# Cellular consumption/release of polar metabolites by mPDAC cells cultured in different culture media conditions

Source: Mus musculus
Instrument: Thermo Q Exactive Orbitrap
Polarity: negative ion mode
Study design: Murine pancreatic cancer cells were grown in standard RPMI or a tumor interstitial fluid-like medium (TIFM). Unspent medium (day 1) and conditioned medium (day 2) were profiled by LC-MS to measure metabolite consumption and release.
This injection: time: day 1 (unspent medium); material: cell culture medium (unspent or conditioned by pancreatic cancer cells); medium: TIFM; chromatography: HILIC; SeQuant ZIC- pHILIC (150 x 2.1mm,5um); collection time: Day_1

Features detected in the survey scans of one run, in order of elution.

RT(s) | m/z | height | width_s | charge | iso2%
752 | 188.941 | 4.7e4 | 33 | - | -
752 | 290.959 | 4.0e4 | 10 | - | -
752 | 366.930 | 4.0e4 | 8 | - | -
752 | 104.004 | 3.4e4 | 35 | - | -
752 | 142.918 | 2.9e4 | 64 | - | -
752 | 209.978 | 2.2e4 | 10 | - | -
752 | 133.993 | 2.0e4 | 38 | - | -
752 | 215.058 | 1.9e4 | 6 | - | -
754 | 90.995 | 1.2e5 | 8 | - | -
754 | 288.952 | 1.2e5 | 11 | - | -
754 | 200.988 | 8.3e4 | 34 | - | -
754 | 370.872 | 8.0e4 | 7 | 1 | -
754 | 255.086 | 7.0e4 | 6 | - | -
754 | 210.974 | 6.7e4 | 11 | - | -
754 | 158.011 | 6.4e4 | 25 | - | -
754 | 340.933 | 4.8e4 | 8 | - | -
754 | 234.923 | 4.1e4 | 10 | - | -
754 | 484.883 | 3.0e4 | 13 | - | -
754 | 312.902 | 2.5e4 | 32 | - | -
754 | 140.073 | 2.4e4 | 38 | - | -
754 | 253.886 | 2.2e4 | 50 | - | -
754 | 337.901 | 2.1e4 | 10 | - | -
755 | 352.112 | 1.6e5 | 10 | - | -
755 | 216.983 | 9.2e4 | 8 | - | -
755 | 406.906 | 7.8e4 | 12 | - | -
755 | 247.059 | 5.1e4 | 6 | - | -
755 | 103.016 | 2.1e4 | 12 | - | -
756 | 87.009 | 1.4e5 | 8 | - | -
756 | 228.934 | 3.4e4 | 15 | - | -
756 | 292.202 | 1.9e4 | 44 | - | -
757 | 348.905 | 1.5e5 | 8 | - | -
757 | 271.927 | 9.8e4 | 6 | - | -
757 | 252.917 | 8.5e4 | 11 | - | -
757 | 272.924 | 8.4e4 | 7 | - | -
757 | 272.073 | 3.7e4 | 18 | - | -
757 | 256.238 | 2.7e4 | 22 | - | -
758 | 94.994 | 6.7e4 | 15 | - | -
758 | 330.895 | 2.5e4 | 6 | - | -
760 | 76.342 | 2.5e4 | 7 | - | -
761 | 450.952 | 2.1e5 | 13 | 1 | -
761 | 174.939 | 1.6e5 | 10 | - | -
761 | 138.972 | 1.2e5 | 18 | - | -
761 | 378.994 | 8.6e4 | 13 | - | -
761 | 194.938 | 6.9e4 | 8 | - | -
761 | 359.005 | 6.6e4 | 6 | - | -
761 | 158.936 | 4.7e4 | 17 | - | -
761 | 128.998 | 3.6e4 | 8 | - | -
762 | 118.943 | 1.2e5 | 12 | - | -
762 | 432.941 | 4.3e4 | 7 | - | -
763 | 196.925 | 2.0e5 | 7 | - | -
763 | 173.003 | 1.3e5 | 8 | - | -
763 | 449.955 | 6.1e4 | 12 | - | -
764 | 191.004 | 1.5e5 | 11 | - | -
764 | 231.001 | 1.2e5 | 15 | - | -
764 | 98.957 | 6.9e4 | 14 | - | -
764 | 336.862 | 5.2e4 | 8 | - | -
764 | 586.760 | 4.8e4 | 11 | - | -
764 | 188.440 | 4.7e4 | 6 | - | -
764 | 188.418 | 4.3e4 | 8 | - | -
764 | 232.614 | 4.2e4 | 20 | - | -
764 | 271.320 | 3.9e4 | 7 | - | -
764 | 436.948 | 3.5e4 | 24 | - | -
764 | 98.791 | 3.4e4 | 12 | - | -
766 | 191.006 | 1.9e5 | 12 | - | -
766 | 216.911 | 1.6e5 | 11 | - | -
766 | 391.035 | 1.4e5 | 6 | - | -
766 | 159.496 | 1.3e5 | 14 | - | -
766 | 134.037 | 1.3e5 | 11 | - | -
766 | 753.662 | 6.2e4 | 12 | - | -
766 | 159.554 | 5.8e4 | 13 | - | -
766 | 250.851 | 5.1e4 | 23 | - | -
766 | 128.692 | 4.5e4 | 18 | - | -
766 | 221.007 | 4.4e4 | 17 | - | -
766 | 506.354 | 4.2e4 | 10 | - | -
766 | 115.603 | 4.1e4 | 16 | - | -
766 | 320.558 | 3.8e4 | 8 | - | -
766 | 88.773 | 3.7e4 | 14 | - | -
766 | 85.250 | 3.7e4 | 19 | - | -
766 | 102.876 | 3.6e4 | 15 | - | -
766 | 123.869 | 2.9e4 | 17 | - | -
766 | 90.447 | 2.4e4 | 14 | - | -
767 | 190.993 | 2.6e5 | 7 | - | -
767 | 191.035 | 2.3e5 | 18 | - | -
767 | 116.026 | 1.2e5 | 13 | - | -
767 | 310.971 | 1.0e5 | 11 | - | -
767 | 301.016 | 9.9e4 | 16 | - | -
767 | 190.978 | 7.3e4 | 18 | - | -
767 | 662.394 | 6.9e4 | 17 | - | -
767 | 469.733 | 5.4e4 | 24 | - | -
767 | 184.704 | 5.0e4 | 18 | - | -
767 | 192.245 | 4.8e4 | 19 | - | -
767 | 384.520 | 4.7e4 | 13 | - | -
767 | 97.521 | 4.7e4 | 15 | - | -
767 | 119.312 | 4.6e4 | 18 | - | -
767 | 92.470 | 4.6e4 | 21 | - | -
767 | 168.752 | 4.4e4 | 19 | - | -
767 | 113.000 | 4.3e4 | 12 | - | -
767 | 107.594 | 4.3e4 | 18 | - | -
767 | 287.174 | 4.1e4 | 17 | - | -
767 | 136.086 | 4.1e4 | 20 | - | -
767 | 75.009 | 4.1e4 | 21 | - | -
767 | 176.457 | 4.0e4 | 10 | - | -
767 | 144.137 | 4.0e4 | 17 | - | -
767 | 74.994 | 3.9e4 | 23 | - | -
767 | 125.902 | 3.9e4 | 21 | - | -
767 | 115.948 | 3.6e4 | 16 | - | -
767 | 411.496 | 3.5e4 | 19 | - | -
767 | 149.317 | 3.5e4 | 21 | - | -
767 | 159.558 | 3.4e4 | 17 | - | -
767 | 137.957 | 3.3e4 | 12 | - | -
767 | 138.002 | 3.2e4 | 8 | - | -
768 | 383.050 | 2.2e5 | 10 | - | -
768 | 217.018 | 1.7e5 | 13 | - | -
768 | 212.991 | 1.5e5 | 13 | - | -
768 | 405.032 | 9.8e4 | 5 | - | -
768 | 250.988 | 7.7e4 | 17 | - | -
768 | 334.998 | 7.5e4 | 10 | - | -
768 | 865.168 | 7.0e4 | 12 | - | -
768 | 350.360 | 6.5e4 | 11 | - | -
768 | 523.382 | 5.3e4 | 19 | - | -
768 | 271.348 | 4.8e4 | 10 | - | -
768 | 245.161 | 4.6e4 | 20 | - | -
768 | 340.996 | 4.3e4 | 19 | - | -
768 | 137.992 | 4.2e4 | 21 | - | -
768 | 301.905 | 4.2e4 | 12 | - | -
768 | 156.079 | 3.8e4 | 25 | - | -
768 | 395.753 | 3.8e4 | 20 | - | -
768 | 77.757 | 3.8e4 | 7 | - | -
768 | 152.923 | 3.7e4 | 20 | - | -
768 | 121.884 | 3.7e4 | 24 | - | -
768 | 146.693 | 3.6e4 | 21 | - | -
768 | 237.872 | 3.5e4 | 14 | - | -
768 | 108.137 | 3.3e4 | 16 | - | -
768 | 88.799 | 3.3e4 | 14 | - | -
768 | 70.629 | 3.2e4 | 12 | - | -
768 | 81.553 | 3.1e4 | 19 | - | -
768 | 96.133 | 3.0e4 | 11 | - | -
768 | 115.922 | 3.0e4 | 18 | - | -
768 | 89.206 | 3.0e4 | 29 | - | -
768 | 73.602 | 2.6e4 | 18 | - | -
769 | 523.373 | 6.8e4 | 21 | - | -
769 | 159.436 | 6.2e4 | 12 | - | -
769 | 104.005 | 5.0e4 | 24 | - | -
769 | 155.000 | 4.3e4 | 18 | - | -
769 | 360.118 | 4.3e4 | 18 | - | -
769 | 159.492 | 4.0e4 | 10 | - | -
769 | 74.843 | 3.8e4 | 17 | - | -
769 | 82.637 | 3.5e4 | 18 | - | -
769 | 312.354 | 3.5e4 | 17 | - | -
769 | 160.563 | 3.1e4 | 8 | - | -
769 | 340.558 | 3.1e4 | 13 | - | -
769 | 113.226 | 3.1e4 | 14 | - | -
769 | 84.871 | 3.0e4 | 15 | - | -
770 | 213.003 | 2.0e5 | 17 | - | -
770 | 196.038 | 2.0e5 | 21 | - | -
770 | 199.046 | 9.4e4 | 17 | - | -
770 | 294.400 | 5.9e4 | 21 | - | -
770 | 165.602 | 5.2e4 | 21 | - | -
770 | 264.923 | 5.1e4 | 21 | - | -
770 | 256.743 | 4.8e4 | 20 | - | -
770 | 541.274 | 4.1e4 | 8 | - | -
770 | 79.106 | 4.1e4 | 14 | - | -
770 | 98.797 | 4.0e4 | 10 | - | -
770 | 162.539 | 3.8e4 | 20 | - | -
770 | 105.986 | 3.7e4 | 24 | - | -
770 | 638.233 | 3.7e4 | 10 | - | -
770 | 130.846 | 3.7e4 | 17 | - | -
770 | 158.589 | 3.6e4 | 16 | - | -
770 | 99.419 | 3.4e4 | 19 | - | -
770 | 74.222 | 3.3e4 | 17 | - | -
770 | 159.489 | 3.3e4 | 12 | - | -
770 | 80.141 | 3.2e4 | 11 | - | -
770 | 104.414 | 3.1e4 | 24 | - | -
770 | 86.022 | 3.0e4 | 13 | - | -
770 | 75.477 | 2.3e4 | 18 | - | -
772 | 190.986 | 1.9e5 | 6 | - | -
772 | 191.044 | 1.9e5 | 20 | - | -
772 | 147.031 | 1.7e5 | 29 | - | -
772 | 112.013 | 1.5e5 | 18 | - | -
772 | 216.295 | 6.7e4 | 19 | - | -
772 | 753.675 | 5.3e4 | 12 | - | -
772 | 131.036 | 5.1e4 | 14 | - | -
772 | 138.005 | 4.6e4 | 16 | - | -
772 | 115.955 | 4.0e4 | 13 | - | -
772 | 92.471 | 3.8e4 | 7 | - | -
772 | 119.947 | 3.7e4 | 8 | - | -
772 | 256.238 | 3.4e4 | 13 | - | -
772 | 384.528 | 3.4e4 | 13 | - | -
772 | 85.190 | 3.1e4 | 12 | - | -
772 | 74.531 | 2.9e4 | 20 | - | -
773 | 190.999 | 1.7e5 | 8 | - | -
773 | 191.041 | 1.7e5 | 23 | - | -
773 | 159.499 | 9.2e4 | 12 | - | -
773 | 94.978 | 7.3e4 | 7 | - | -
773 | 159.555 | 6.3e4 | 13 | - | -
773 | 423.933 | 5.8e4 | 8 | - | -
773 | 464.119 | 5.5e4 | 11 | - | -
773 | 234.986 | 5.3e4 | 18 | - | -
773 | 350.366 | 5.1e4 | 13 | - | -
773 | 159.438 | 4.7e4 | 5 | - | -
773 | 260.985 | 4.4e4 | 11 | - | -
773 | 117.436 | 4.3e4 | 17 | - | -
773 | 166.935 | 3.8e4 | 15 | - | -
773 | 90.031 | 3.6e4 | 10 | - | -
773 | 310.981 | 3.6e4 | 12 | - | -
773 | 96.973 | 3.5e4 | 6 | - | -
773 | 166.995 | 3.5e4 | 15 | - | -
773 | 94.773 | 3.4e4 | 19 | - | -
773 | 173.091 | 3.3e4 | 25 | - | -
773 | 93.443 | 2.5e4 | 11 | - | -
774 | 191.051 | 1.6e5 | 8 | - | -
774 | 145.063 | 3.5e4 | 69 | - | -
774 | 197.526 | 3.4e4 | 7 | - | -
774 | 271.329 | 3.3e4 | 8 | - | -
775 | 191.049 | 1.8e5 | 12 | - | -
775 | 423.953 | 7.3e4 | 7 | - | -
775 | 211.057 | 5.8e4 | 10 | - | -
775 | 164.985 | 5.7e4 | 20 | - | -
775 | 334.978 | 5.6e4 | 6 | - | -
775 | 188.423 | 4.0e4 | 7 | - | -
775 | 221.032 | 3.5e4 | 13 | - | -
775 | 168.753 | 3.4e4 | 12 | - | -
775 | 143.036 | 3.0e4 | 11 | - | -
778 | 142.052 | 3.1e4 | 12 | - | -
778 | 141.021 | 2.8e4 | 10 | - | -
778 | 137.999 | 2.6e4 | 7 | - | -
778 | 667.448 | 2.0e4 | 6 | - | -
779 | 135.032 | 2.8e4 | 11 | - | -
779 | 115.950 | 2.4e4 | 7 | - | -
779 | 463.498 | 2.2e4 | 6 | - | -
779 | 340.529 | 2.2e4 | 6 | - | -
779 | 130.999 | 1.9e4 | 11 | - | -
781 | 136.100 | 2.5e5 | 13 | - | -
781 | 191.046 | 1.8e5 | 6 | - | -
781 | 137.029 | 5.4e4 | 30 | - | -
781 | 272.073 | 4.2e4 | 14 | - | -
781 | 91.031 | 4.2e4 | 26 | - | -
781 | 175.026 | 4.1e4 | 12 | - | -
781 | 118.952 | 2.8e4 | 20 | - | -
781 | 132.869 | 2.7e4 | 24 | - | -
781 | 158.011 | 2.2e4 | 23 | - | -
782 | 115.004 | 4.3e4 | 5 | - | -
782 | 210.974 | 3.0e4 | 17 | - | -
782 | 130.052 | 2.7e4 | 20 | - | -
782 | 216.983 | 2.6e4 | 5 | - | -
784 | 138.989 | 1.0e5 | 110 | - | -
784 | 171.076 | 2.7e4 | 14 | - | -
784 | 76.342 | 2.5e4 | 31 | - | -
784 | 271.349 | 2.1e4 | 7 | - | -
785 | 277.966 | 3.5e4 | 52 | - | -
786 | 305.050 | 1.9e5 | 17 | - | -
786 | 123.990 | 2.4e4 | 71 | - | -
786 | 104.036 | 2.1e4 | 13 | - | -
787 | 87.009 | 1.5e5 | 23 | - | -
787 | 191.043 | 4.2e4 | 5 | - | -
787 | 104.004 | 3.1e4 | 5 | - | -
787 | 172.967 | 3.0e4 | 7 | - | -
787 | 306.050 | 2.5e4 | 11 | - | -
787 | 277.041 | 2.0e4 | 7 | - | -
787 | 334.994 | 2.0e4 | 10 | - | -
788 | 285.157 | 2.8e4 | 10 | - | -
788 | 423.973 | 2.8e4 | 7 | - | -
790 | 310.067 | 3.5e4 | 18 | - | -
792 | 662.393 | 2.4e4 | 14 | - | -
793 | 262.955 | 3.1e4 | 18 | - | -
793 | 383.028 | 2.0e4 | 14 | - | -
794 | 158.945 | 3.2e4 | 52 | - | -
794 | 523.372 | 2.0e4 | 13 | - | -
796 | 436.138 | 7.7e4 | 11 | - | -
796 | 423.946 | 2.8e4 | 8 | - | -
797 | 154.967 | 9.3e4 | 13 | - | -
797 | 210.903 | 1.9e4 | 74 | - | -
798 | 172.972 | 5.2e4 | 20 | - | -
798 | 104.004 | 3.4e4 | 16 | - | -
798 | 334.981 | 2.3e4 | 8 | - | -
798 | 272.924 | 2.0e4 | 21 | - | -
798 | 325.187 | 2.0e4 | 12 | - | -
798 | 156.068 | 1.9e4 | 22 | - | -
799 | 154.089 | 2.6e4 | 15 | - | -
799 | 297.975 | 2.2e4 | 38 | - | -
800 | 115.004 | 4.8e4 | 7 | - | -
800 | 159.497 | 3.3e4 | 15 | - | -
800 | 270.927 | 2.1e4 | 17 | - | -
802 | 136.045 | 7.8e4 | 16 | - | -
802 | 480.155 | 3.4e4 | 13 | - | -
802 | 134.019 | 3.3e4 | 32 | - | -
802 | 288.952 | 2.9e4 | 63 | - | -
802 | 137.941 | 2.2e4 | 11 | - | -
802 | 191.001 | 2.1e4 | 16 | - | -
802 | 74.025 | 2.0e4 | 77 | - | -
803 | 172.951 | 4.1e4 | 28 | - | -
803 | 450.952 | 3.5e4 | 22 | - | -
804 | 136.937 | 2.1e4 | 29 | - | -
804 | 297.920 | 1.9e4 | 65 | - | -
804 | 159.437 | 1.9e4 | 16 | - | -
806 | 224.918 | 2.8e4 | 35 | - | -
806 | 350.359 | 2.0e4 | 22 | - | -
808 | 137.988 | 2.8e4 | 10 | - | -
808 | 330.904 | 2.5e4 | 39 | - | -
808 | 662.402 | 2.2e4 | 44 | - | -
808 | 145.015 | 1.9e4 | 34 | - | -
809 | 191.014 | 1.0e5 | 18 | - | -
809 | 172.972 | 4.8e4 | 15 | - | -
809 | 200.988 | 3.3e4 | 53 | - | -
809 | 423.981 | 3.1e4 | 8 | - | -
809 | 564.241 | 2.9e4 | 30 | - | -
810 | 85.030 | 5.8e4 | 22 | - | -
810 | 334.102 | 2.3e4 | 17 | - | -
811 | 115.004 | 4.7e4 | 16 | - | -
811 | 107.935 | 2.1e4 | 15 | - | -
811 | 159.068 | 2.0e4 | 34 | - | -
812 | 89.044 | 3.2e4 | 13 | - | -
812 | 350.364 | 2.0e4 | 29 | - | -
814 | 191.048 | 3.5e4 | 17 | - | -
814 | 88.041 | 2.2e4 | 77 | - | -
814 | 133.034 | 2.2e4 | 7 | - | -
815 | 87.009 | 8.4e4 | 24 | - | -
815 | 94.978 | 8.1e4 | 17 | - | -
815 | 172.952 | 4.2e4 | 38 | - | -
816 | 94.994 | 1.1e5 | 17 | - | -
816 | 130.024 | 2.3e4 | 13 | - | -
816 | 334.983 | 2.3e4 | 6 | - | -
816 | 133.993 | 2.2e4 | 22 | - | -
816 | 398.876 | 2.0e4 | 56 | - | -
816 | 140.073 | 1.9e4 | 57 | - | -
817 | 523.380 | 2.2e4 | 57 | - | -
819 | 191.018 | 1.7e5 | 6 | - | -
819 | 127.012 | 2.4e4 | 98 | - | -
819 | 423.940 | 1.9e4 | 9 | - | -
820 | 252.926 | 5.1e4 | 41 | - | -
820 | 172.952 | 4.3e4 | 16 | - | -
820 | 137.942 | 3.5e4 | 21 | - | -
820 | 407.905 | 3.3e4 | 19 | - | -
820 | 348.915 | 2.3e4 | 36 | - | -
820 | 311.171 | 2.2e4 | 82 | - | -
820 | 287.914 | 2.1e4 | 77 | - | -
820 | 662.392 | 1.9e4 | 9 | - | -
821 | 135.946 | 6.6e4 | 39 | - | -
821 | 241.059 | 5.9e4 | 13 | - | -
821 | 78.919 | 4.5e4 | 77 | - | -
821 | 133.925 | 2.4e4 | 41 | - | -
821 | 386.036 | 2.3e4 | 12 | - | -
822 | 80.917 | 4.8e4 | 41 | - | -
822 | 159.490 | 3.4e4 | 16 | - | -
822 | 102.188 | 2.3e4 | 27 | - | -
822 | 499.153 | 1.9e4 | 19 | - | -
823 | 174.949 | 6.0e4 | 52 | - | -
823 | 88.512 | 2.4e4 | 16 | - | -
823 | 125.901 | 2.0e4 | 59 | - | -
825 | 414.879 | 3.6e4 | 34 | - | -
825 | 474.846 | 2.4e4 | 28 | - | -
825 | 325.187 | 2.2e4 | 35 | - | -
826 | 139.977 | 2.1e4 | 22 | - | -
827 | 484.884 | 6.9e4 | 32 | 1 | -
827 | 188.094 | 5.0e4 | 15 | - | -
827 | 172.967 | 3.8e4 | 11 | - | -
827 | 131.995 | 3.3e4 | 50 | - | -
827 | 423.995 | 3.1e4 | 10 | - | -
827 | 485.138 | 2.2e4 | 15 | - | -
828 | 94.994 | 1.1e5 | 10 | - | -
828 | 209.936 | 6.0e4 | 46 | - | -
828 | 115.005 | 4.7e4 | 13 | - | -
828 | 477.086 | 2.4e4 | 29 | - | -
828 | 408.903 | 2.3e4 | 13 | - | -
828 | 178.055 | 2.1e4 | 13 | - | -
830 | 172.972 | 6.0e4 | 12 | - | -
830 | 315.851 | 4.1e4 | 27 | - | -
830 | 94.972 | 4.0e4 | 5 | - | -
830 | 562.862 | 2.9e4 | 28 | - | -
831 | 637.965 | 3.1e4 | 11 | - | -
831 | 412.094 | 2.0e4 | 47 | - | -
831 | 88.512 | 2.0e4 | 22 | - | -
832 | 166.959 | 7.0e4 | 71 | - | -
832 | 312.852 | 4.2e4 | 30 | - | -
832 | 314.850 | 2.8e4 | 27 | - | -
832 | 317.851 | 2.4e4 | 24 | - | -
833 | 234.874 | 7.4e4 | 36 | - | -
833 | 318.851 | 6.6e4 | 48 | - | -
833 | 239.873 | 5.2e4 | 35 | - | -
833 | 316.850 | 5.2e4 | 30 | - | -
833 | 209.069 | 2.6e4 | 30 | - | -
833 | 320.853 | 2.5e4 | 35 | - | -
834 | 240.873 | 1.2e5 | 39 | - | -
834 | 172.967 | 4.6e4 | 5 | - | -
834 | 236.872 | 4.5e4 | 45 | - | -
834 | 334.973 | 2.2e4 | 5 | - | -
834 | 297.975 | 2.0e4 | 48 | - | -
837 | 94.994 | 1.2e5 | 15 | - | -
837 | 238.872 | 8.3e4 | 42 | - | -
837 | 94.990 | 3.6e4 | 7 | - | -
837 | 340.996 | 1.9e4 | 10 | - | -
838 | 237.873 | 8.3e4 | 45 | - | -
838 | 172.952 | 7.0e4 | 23 | - | -
838 | 242.875 | 5.7e4 | 29 | - | -
838 | 104.004 | 4.0e4 | 15 | - | -
838 | 637.978 | 2.9e4 | 37 | - | -
838 | 234.930 | 2.4e4 | 130 | - | -
838 | 275.938 | 2.3e4 | 62 | - | -
839 | 172.951 | 7.4e4 | 10 | - | -
839 | 159.554 | 2.3e4 | 30 | - | -
